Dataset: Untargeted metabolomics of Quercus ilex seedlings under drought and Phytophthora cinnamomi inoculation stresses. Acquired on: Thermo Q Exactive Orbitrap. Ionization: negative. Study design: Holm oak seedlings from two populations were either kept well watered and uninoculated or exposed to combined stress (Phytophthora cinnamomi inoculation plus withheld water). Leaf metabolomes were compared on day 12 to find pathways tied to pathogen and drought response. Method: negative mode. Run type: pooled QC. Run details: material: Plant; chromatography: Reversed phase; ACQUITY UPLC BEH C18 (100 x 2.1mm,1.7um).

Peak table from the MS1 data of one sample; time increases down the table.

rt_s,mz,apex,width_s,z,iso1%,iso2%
29,454.120,5.7e6,1,1,28,-
29,95.782,5.0e6,1,-,-,-
29,189.812,4.6e6,1,-,-,-
29,192.312,4.3e6,2,-,-,-
29,149.009,3.9e6,3,-,-,-
29,192.307,3.7e6,3,-,-,-
29,451.074,3.1e6,3,-,-,-
29,151.007,2.3e6,2,-,-,-
29,421.078,1.6e6,2,-,-,-
29,127.040,1.6e6,1,-,-,-
29,695.224,1.5e6,1,-,-,-
29,97.778,1.3e6,2,-,-,-
29,455.103,1.2e6,1,-,-,-
29,407.098,1.2e6,2,-,-,-
29,272.980,1.2e6,2,-,-,-
30,545.171,6.0e6,2,-,-,-
30,115.003,5.9e6,1,-,-,-
30,84.951,5.8e6,2,-,-,-
30,227.032,5.6e6,3,-,-,-
30,229.029,1.8e6,2,-,-,-
30,303.038,1.8e6,1,-,-,-
30,336.093,1.5e6,2,-,-,-
30,413.129,1.4e6,2,-,-,-
30,189.780,9.3e5,2,-,-,-
30,337.077,6.9e6,2,-,-,-
30,110.976,6.4e6,2,-,-,-
30,489.182,4.3e6,2,-,-,-
30,405.084,2.9e6,2,-,-,-
30,339.092,2.9e6,2,-,-,-
30,408.118,2.7e6,2,-,-,-
30,353.072,2.3e6,2,-,-,-
30,335.115,2.3e6,1,-,-,-
30,166.018,2.1e6,2,-,-,-
30,303.012,1.7e6,3,-,-,-
30,134.047,1.7e6,3,-,-,-
30,415.109,1.6e6,2,-,-,-
30,136.991,1.5e6,2,-,-,-
30,233.030,1.4e6,2,-,-,-
30,194.996,1.1e6,2,-,-,-
30,249.061,1.1e6,2,-,-,-
